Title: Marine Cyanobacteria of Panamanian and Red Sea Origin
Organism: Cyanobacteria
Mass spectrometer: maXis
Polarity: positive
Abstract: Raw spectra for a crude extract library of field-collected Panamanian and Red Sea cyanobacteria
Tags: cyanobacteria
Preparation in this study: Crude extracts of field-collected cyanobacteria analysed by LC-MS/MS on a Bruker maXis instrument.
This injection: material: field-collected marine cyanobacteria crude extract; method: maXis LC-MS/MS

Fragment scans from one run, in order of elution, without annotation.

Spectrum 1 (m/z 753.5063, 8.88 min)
**S (>25%)** 388.246
**M (5-25%)** 194.123, 276.116, 389.250, 390.252, 391.247
**W (<5%)** 176.105, 230.187, 273.200, 325.167, 328.225, 343.229, 374.217, 377.219, 464.671, 474.295, 494.303, 556.862, 612.276, 690.475

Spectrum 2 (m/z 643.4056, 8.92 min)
**S (>25%)** 341.178, 342.182
**M (5-25%)** 136.991, 149.108, 163.046, 192.113, 223.064, 275.189, 307.936, 319.230, 321.229, 325.267, 341.318, 343.182, 345.223, 350.290, 357.146, 359.189, 454.200, 467.341, 496.214, 499.347, 506.246, 520.512, 639.270, 640.312, 641.253, 641.516

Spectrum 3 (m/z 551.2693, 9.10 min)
**S (>25%)** 551.266
**M (5-25%)** 181.090, 239.155, 248.039, 421.203, 433.241, 435.208, 450.233, 459.217, 460.219, 461.233, 463.208, 477.261, 523.271, 533.254, 534.258, 546.259, 549.312
**W (<5%)** 105.069, 231.108, 300.851, 456.072, 464.203, 478.236, 493.255, 495.275, 508.240, 548.730

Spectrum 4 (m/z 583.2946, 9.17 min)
**S (>25%)** 583.291
**M (5-25%)** 151.114, 264.267, 306.121, 325.264, 331.224, 419.397, 423.217, 424.222, 447.306, 448.230, 480.211, 493.237, 494.226, 495.236, 496.249, 497.278, 498.265, 509.247, 549.255, 553.234, 553.292, 554.273, 555.263, 556.306, 580.382, 581.271, 581.408

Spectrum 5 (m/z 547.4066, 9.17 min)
**S (>25%)** 293.178, 311.192, 312.199, 329.200, 460.225, 461.227, 463.215, 478.237, 523.266, 533.254, 545.384, 547.404
**M (5-25%)** 294.179, 305.192, 316.203, 373.090, 421.205, 431.189, 435.201, 450.241, 451.253, 462.209, 474.248, 477.226, 494.251, 505.256, 536.236, 545.342

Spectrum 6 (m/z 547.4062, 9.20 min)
**S (>25%)** 293.178, 311.189, 329.199, 463.216, 523.273, 533.255
**M (5-25%)** 176.167, 237.138, 265.101, 270.174, 294.184, 300.816, 312.192, 313.186, 330.204, 421.234, 460.227, 461.233, 476.223, 490.228, 494.219, 494.268, 505.255, 521.258, 522.256, 534.259, 545.317, 545.389

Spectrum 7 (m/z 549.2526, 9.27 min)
**S (>25%)** 293.179, 311.188, 329.204, 549.248
**M (5-25%)** 228.085, 259.174, 294.181, 299.199, 312.194, 330.189, 366.147, 379.221, 387.224, 420.239, 433.204, 449.234, 452.215, 457.233, 460.227, 476.215, 477.221, 486.213, 489.223, 493.255, 521.249, 522.267, 547.331, 547.401

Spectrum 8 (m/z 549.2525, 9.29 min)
**S (>25%)** 293.180, 311.189, 476.221, 549.248
**M (5-25%)** 294.185, 299.197, 312.190, 315.184, 329.199, 330.202, 420.229, 421.243, 433.195, 434.211, 462.239, 477.225, 478.229, 478.264, 489.231, 490.238, 493.254, 521.251, 533.260, 534.229, 547.396
**W (<5%)** 447.217, 492.253, 531.232

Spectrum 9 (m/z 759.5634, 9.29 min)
**S (>25%)** 759.560
**M (5-25%)** 109.105, 223.162, 336.252, 344.182, 357.244, 381.206, 383.194, 390.294, 390.342, 395.253, 412.281, 470.191, 483.360, 484.374, 485.352, 492.266, 494.238, 528.271, 630.832, 640.383, 757.477

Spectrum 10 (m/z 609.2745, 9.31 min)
**S (>25%)** 609.269
**M (5-25%)** 311.153, 318.274, 329.159, 445.239, 478.232, 489.227, 499.207, 503.240, 531.237, 533.255, 535.231, 549.258, 550.254, 552.264, 559.232, 560.229, 582.271, 583.294, 591.256
**W (<5%)** 277.202, 463.209, 507.206, 518.222, 541.215, 551.260, 606.281, 607.339

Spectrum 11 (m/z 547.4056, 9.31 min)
**S (>25%)** 293.178, 311.188, 312.192, 329.199, 420.228, 476.218, 547.400
**M (5-25%)** 169.120, 293.214, 294.186, 313.181, 330.201, 345.179, 399.292, 405.208, 434.230, 434.271, 447.214, 471.230, 475.221, 477.216, 493.252, 521.250, 531.240, 544.272, 545.280, 545.364, 545.400

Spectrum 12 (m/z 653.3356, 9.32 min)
**S (>25%)** 653.331
**M (5-25%)** 236.133, 255.227, 264.202, 272.073, 274.211, 293.174, 299.196, 311.192, 325.274, 326.232, 347.715, 353.267, 363.248, 401.322, 421.234, 465.225, 547.402, 548.398, 549.417, 566.285, 567.293, 568.296, 609.342, 610.346, 621.250, 651.276, 651.359

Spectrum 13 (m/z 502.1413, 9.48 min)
**S (>25%)** 374.251, 375.251
**M (5-25%)** 105.072, 117.071, 136.124, 139.057, 140.050, 143.084, 148.108, 151.064, 159.117, 165.088, 211.060, 226.083, 245.156, 281.132, 342.148, 342.230, 343.223, 373.233, 376.255, 405.267, 406.226, 502.135

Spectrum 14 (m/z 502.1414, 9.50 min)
**S (>25%)** 374.251, 375.255
**M (5-25%)** 107.086, 119.083, 157.020, 165.088, 166.071, 195.088, 232.113, 288.183, 325.235, 342.222, 343.194, 348.201, 373.238, 376.253, 443.301, 483.179, 500.359, 502.140
**W (<5%)** 105.072, 112.030, 140.050, 179.075, 253.135, 253.176, 406.219

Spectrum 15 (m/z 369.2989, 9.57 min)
**S (>25%)** 369.297
**M (5-25%)** 194.062, 327.229, 359.277, 360.661
**W (<5%)** 144.079, 270.279, 299.186, 317.197, 352.244

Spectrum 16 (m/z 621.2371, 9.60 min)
**S (>25%)** 451.216, 465.228, 473.219, 474.240, 493.255, 538.253, 565.243, 619.214, 621.232
**M (5-25%)** 217.195, 321.236, 447.249, 466.235, 471.225, 479.240, 488.216, 492.212, 502.226, 503.244, 521.255, 523.228, 524.240, 532.245, 537.248, 547.231, 548.242, 566.236, 607.244

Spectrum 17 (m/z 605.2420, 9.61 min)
**S (>25%)** 498.205, 499.212, 500.220, 501.223, 502.232, 527.207, 528.203, 529.220, 603.221, 603.407, 605.236
**M (5-25%)** 472.184, 472.226, 473.226, 474.250, 475.211, 483.220, 484.222, 485.220, 486.207, 497.197, 503.238, 515.247, 528.215, 531.228, 559.233, 591.255, 603.301

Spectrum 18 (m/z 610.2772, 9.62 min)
**S (>25%)** 485.230, 515.247, 531.236, 550.253, 559.234, 591.260, 610.273
**M (5-25%)** 348.205, 476.210, 477.228, 478.234, 486.208, 489.236, 492.169, 494.264, 502.224, 503.249, 519.244, 521.214, 521.256, 532.248, 535.237, 548.256, 549.246, 551.259, 577.235, 607.244, 607.372

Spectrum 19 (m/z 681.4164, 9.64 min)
**S (>25%)** 679.421, 681.408
**M (5-25%)** 93.034, 145.106, 173.126, 209.136, 285.126, 311.162, 432.188, 435.197, 451.764, 528.326, 535.256, 565.294, 603.373, 678.473
**W (<5%)** 275.161, 392.233, 465.278, 467.308, 622.391, 678.427

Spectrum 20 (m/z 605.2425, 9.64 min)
**S (>25%)** 476.220, 485.230, 486.197, 497.196, 499.211, 500.212, 501.221, 515.242, 531.235, 549.250, 550.258, 559.233, 577.247, 591.260, 603.220, 603.413, 605.238
**M (5-25%)** 474.248, 482.209, 498.202, 503.247, 518.220, 521.245, 529.219, 530.215, 532.229, 541.220, 592.257

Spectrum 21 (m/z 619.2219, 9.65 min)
**S (>25%)** 472.227, 474.239, 485.234, 486.197, 488.220, 499.204, 503.241, 515.239, 521.252, 531.238, 532.225, 549.247, 550.255, 551.264, 559.234, 605.275, 619.214
**M (5-25%)** 458.252, 460.228, 475.227, 476.222, 478.232, 487.241, 517.218, 531.287, 534.222, 535.236, 577.248

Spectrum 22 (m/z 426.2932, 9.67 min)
**S (>25%)** 202.131, 252.121, 268.206, 305.679, 423.264, 426.288
**M (5-25%)** 197.083, 424.272

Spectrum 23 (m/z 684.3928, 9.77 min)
**S (>25%)** 684.388
**M (5-25%)** 140.032, 347.249, 359.182, 415.063, 421.234, 434.253, 529.800, 566.300, 594.104, 596.336, 601.266, 610.383, 638.337, 668.342, 672.916, 681.413, 681.478, 682.415, 682.637
**W (<5%)** 335.224, 391.256, 422.251, 554.300, 657.424, 682.287

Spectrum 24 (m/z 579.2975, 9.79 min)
**S (>25%)** 492.251, 493.246, 579.297
**M (5-25%)** 140.046, 248.120, 257.240, 375.187, 421.257, 433.233, 434.240, 461.267, 474.237, 491.246, 506.257, 521.381, 551.266, 552.265, 562.547, 577.352
**W (<5%)** 161.135, 390.244, 435.236, 475.241, 478.239, 507.275, 564.279, 576.429, 577.436

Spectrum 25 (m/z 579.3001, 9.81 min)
**S (>25%)** 492.248, 579.296
**M (5-25%)** 109.100, 244.111, 267.121, 289.174, 433.241, 434.242, 435.241, 461.265, 478.239, 491.242, 493.255, 494.260, 496.063, 506.254, 507.280, 535.258, 551.265, 569.297, 576.357, 577.281, 577.353
**W (<5%)** 208.106, 250.131, 266.140, 335.217, 421.232

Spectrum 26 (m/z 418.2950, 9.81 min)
**S (>25%)** 153.050, 223.122, 232.129, 253.130, 260.141, 267.149, 290.151, 418.292
**M (5-25%)** 97.067, 108.870, 122.116, 125.056, 171.066, 180.104, 185.134, 210.114, 218.128, 221.235, 227.127, 230.129, 237.117, 238.127, 245.137, 334.652, 338.213, 385.277, 387.204, 416.277

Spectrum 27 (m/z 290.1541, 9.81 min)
**S (>25%)** 217.122, 218.131, 223.122, 232.129, 246.125, 253.132, 255.130, 260.140, 267.147, 290.153
**M (5-25%)** 143.136, 196.101, 201.090, 203.106, 204.114, 208.096, 209.108, 210.116, 216.112, 218.109, 224.131, 230.128, 235.132, 238.129, 244.126, 268.155, 281.144, 288.241

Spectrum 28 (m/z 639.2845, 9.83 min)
**S (>25%)** 503.240, 538.256, 639.281
**M (5-25%)** 155.070, 181.100, 187.115, 244.166, 382.203, 421.230, 449.274, 451.218, 465.225, 466.235, 477.193, 477.266, 493.255, 521.251, 523.228, 536.248, 537.248, 539.265, 547.238, 549.261, 561.249, 565.247, 566.250, 594.282, 637.299

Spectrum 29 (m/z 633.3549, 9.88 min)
**S (>25%)** 633.351
**M (5-25%)** 172.091, 215.147, 259.133, 279.119, 295.192, 309.127, 313.206, 323.247, 331.213, 337.014, 354.275, 361.218, 370.417, 390.231, 427.846, 447.290, 471.218, 491.212, 506.492, 521.220, 522.214, 522.308, 547.242, 551.430, 552.428, 621.259, 631.441

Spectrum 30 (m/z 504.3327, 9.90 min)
**S (>25%)** 502.314, 504.329
**M (5-25%)** 137.119, 140.055, 145.101, 163.111, 190.123, 191.105, 207.126, 208.133, 217.101, 234.113, 236.131, 249.110, 252.117, 254.137, 305.177, 348.261, 356.728, 361.224, 390.182, 394.209, 442.302, 444.313, 445.310, 494.227, 501.418, 502.425

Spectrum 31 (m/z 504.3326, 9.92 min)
**S (>25%)** 502.313, 504.328
**M (5-25%)** 145.102, 162.126, 163.115, 180.133, 189.172, 190.120, 208.129, 216.097, 218.116, 224.233, 234.114, 235.112, 236.130, 237.131, 249.110, 252.128, 294.141, 332.175, 341.174, 370.720, 392.197, 444.303, 469.302, 501.421, 502.169, 502.428

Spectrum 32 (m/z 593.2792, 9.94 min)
**S (>25%)** 533.254, 591.257, 593.275
**M (5-25%)** 460.224, 461.230, 487.245, 505.221, 531.235, 532.239, 534.257, 535.263, 590.363, 591.361
**W (<5%)** 189.129, 216.137, 280.152, 385.195, 418.224, 431.193, 447.219, 449.221, 473.239, 519.240, 538.173, 549.265, 561.244, 564.238, 590.243

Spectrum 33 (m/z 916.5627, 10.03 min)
**S (>25%)** 149.023, 177.079, 203.011, 203.152, 204.155, 227.184, 269.200, 320.140, 430.289, 527.270, 550.304, 559.315, 565.950, 588.333, 589.325, 634.228, 789.970, 791.008

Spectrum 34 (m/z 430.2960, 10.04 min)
**S (>25%)** 430.291
**M (5-25%)** 123.016, 126.064, 133.099, 169.050, 177.101, 214.123, 386.205, 428.298
**W (<5%)** 140.050, 145.102, 412.361, 427.299

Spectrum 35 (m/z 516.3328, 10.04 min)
**S (>25%)** 516.328
**M (5-25%)** 97.010, 143.079, 167.070, 175.109, 193.123, 202.119, 213.074, 220.134, 236.123, 248.126, 257.248, 266.138, 380.227, 456.302, 514.815
**W (<5%)** 203.142

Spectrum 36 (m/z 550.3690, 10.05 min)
**S (>25%)** 109.100, 135.122, 137.108, 189.169, 218.141, 225.074, 258.158, 276.158, 295.124, 315.203, 376.255, 377.198, 385.695, 422.343, 437.208, 438.239, 461.270, 489.314, 490.325, 491.239, 492.250, 493.259, 505.251, 508.280, 515.253, 528.986, 537.003, 548.359

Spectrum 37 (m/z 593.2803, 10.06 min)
**S (>25%)** 533.253, 593.275
**M (5-25%)** 313.207, 421.246, 460.224, 461.232, 493.267, 494.275, 522.294, 534.256, 535.308, 567.299, 590.247, 590.361, 591.267, 591.360
**W (<5%)** 140.056, 190.156, 247.147, 303.142, 431.168, 433.234, 479.224, 487.242, 505.228, 508.264, 530.350, 561.301

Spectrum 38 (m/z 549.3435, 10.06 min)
**S (>25%)** 549.339
**M (5-25%)** 140.053, 217.115, 265.072, 275.067, 276.153, 377.191, 378.221, 433.229, 434.297, 438.217, 461.268, 491.235, 492.252, 505.261, 537.532, 546.379, 547.332, 547.382
**W (<5%)** 153.080, 179.073, 197.083, 204.070, 258.148, 301.177, 372.237, 432.225, 437.238

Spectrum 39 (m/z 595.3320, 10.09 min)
**S (>25%)** 595.328
**M (5-25%)** 522.296, 567.294, 592.369, 593.272
**W (<5%)** 166.071, 193.156, 274.145, 281.189, 408.236, 421.237, 460.223, 461.231, 476.257, 476.290, 480.235, 493.256, 494.259, 495.262, 521.294, 523.302, 533.251, 535.306, 536.294, 537.304, 568.291, 569.309, 593.381

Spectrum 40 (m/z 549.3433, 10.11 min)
**S (>25%)** 549.339
**M (5-25%)** 225.074, 377.194, 546.370
**W (<5%)** 161.057, 177.098, 183.103, 189.050, 189.133, 190.125, 203.107, 207.070, 208.078, 217.122, 220.134, 258.149, 265.071, 325.088, 378.221, 422.319, 437.217, 447.208, 462.226, 462.263, 489.317, 521.257, 547.329, 547.378

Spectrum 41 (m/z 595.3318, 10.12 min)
**S (>25%)** 595.328
**M (5-25%)** 421.238, 479.244, 522.301, 523.301, 567.292
**W (<5%)** 197.110, 292.154, 295.190, 313.201, 422.242, 435.254, 465.233, 476.253, 477.250, 480.243, 493.255, 494.265, 495.269, 507.269, 521.291, 524.306, 535.296, 536.308, 538.263, 566.286, 568.300, 593.278

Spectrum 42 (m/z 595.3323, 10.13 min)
**S (>25%)** 595.328
**M (5-25%)** 421.238, 522.297, 567.296
**W (<5%)** 109.100, 229.140, 407.228, 408.239, 422.241, 435.254, 465.224, 476.254, 479.245, 480.245, 493.257, 494.262, 507.275, 508.282, 523.300, 524.305, 533.262, 535.310, 549.287, 566.288, 568.299, 580.306, 592.355, 593.270

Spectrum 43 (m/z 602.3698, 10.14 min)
**S (>25%)** 602.366
**M (5-25%)** 150.131, 155.087, 156.918, 161.157, 179.072, 228.142, 246.147, 256.135, 274.140, 282.164, 292.154, 294.179, 347.144, 430.221, 431.257, 490.243, 491.250, 514.213, 515.235, 531.240, 533.248, 542.340, 543.361, 559.215, 599.406, 600.262, 600.307

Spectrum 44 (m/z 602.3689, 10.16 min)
**S (>25%)** 533.248, 602.365
**M (5-25%)** 149.047, 159.086, 166.082, 201.123, 210.122, 219.142, 228.141, 247.142, 256.135, 262.102, 274.143, 292.153, 370.195, 482.316, 484.211, 504.377, 515.250, 531.239, 532.248, 534.255, 542.339, 543.340, 553.787, 577.276, 599.337, 600.256

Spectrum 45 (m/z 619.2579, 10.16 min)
**S (>25%)** 476.220, 485.234, 499.213, 500.222, 521.254, 531.237, 545.217, 549.245, 550.254, 551.266, 559.233, 605.273, 617.240, 619.253
**M (5-25%)** 475.214, 477.235, 487.215, 497.191, 501.222, 503.244, 515.242, 532.237, 533.254, 543.205, 544.205, 547.230, 577.243, 617.422

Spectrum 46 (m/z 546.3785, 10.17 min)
**S (>25%)** 161.059, 207.066, 225.075, 226.082, 265.066, 307.094, 377.192, 437.215, 546.375
**M (5-25%)** 121.063, 179.070, 235.132, 325.086, 337.206, 355.209, 433.230, 434.241, 435.252, 438.215, 463.215, 467.337, 478.223, 489.252, 489.322, 507.263, 521.250, 522.235, 536.242

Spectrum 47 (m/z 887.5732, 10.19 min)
**S (>25%)** 203.155, 549.249, 608.261, 609.267, 610.270, 884.578, 885.581, 887.566
**M (5-25%)** 105.068, 186.130, 191.087, 225.077, 269.212, 358.309, 359.318, 431.344, 445.286, 463.300, 493.325, 531.222, 532.358, 534.256, 535.338, 550.261, 559.234, 591.259, 592.258, 884.463

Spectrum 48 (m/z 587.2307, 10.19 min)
**S (>25%)** 457.242, 484.219, 485.228, 486.239, 513.228, 514.235, 585.389, 587.227
**M (5-25%)** 107.089, 237.105, 421.256, 455.219, 456.233, 473.264, 481.210, 483.216, 487.240, 501.223, 511.208, 512.225, 517.262, 528.216, 529.223, 532.251, 543.231, 544.238, 545.257, 546.239

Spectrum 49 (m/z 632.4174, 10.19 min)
**S (>25%)** 251.093, 313.206, 403.206, 460.266, 463.233, 520.295, 575.362, 629.414, 630.406, 632.414
**M (5-25%)** 205.088, 233.082, 234.140, 269.096, 290.132, 295.196, 330.912, 351.110, 376.722, 381.221, 406.153, 488.477, 500.213, 503.241, 515.323, 516.206, 523.249, 572.390

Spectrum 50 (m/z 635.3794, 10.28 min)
**S (>25%)** 632.413, 633.411, 635.374
**M (5-25%)** 173.071, 205.084, 223.101, 251.089, 269.109, 291.082, 403.210, 463.226, 499.210, 531.241, 536.248, 537.246, 546.237, 549.246, 550.256, 552.287, 560.245, 565.244, 566.265, 572.380, 575.354, 576.357, 579.247, 606.268, 619.450

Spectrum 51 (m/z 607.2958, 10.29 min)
**S (>25%)** 607.292
**M (5-25%)** 533.254, 534.258, 535.270, 536.273
**W (<5%)** 431.187, 434.243, 435.238, 447.215, 448.224, 459.217, 460.225, 461.232, 462.236, 473.234, 489.257, 505.220, 506.229, 507.238, 507.270, 517.257, 519.238, 520.237, 537.271, 550.256, 561.252, 578.252, 579.296
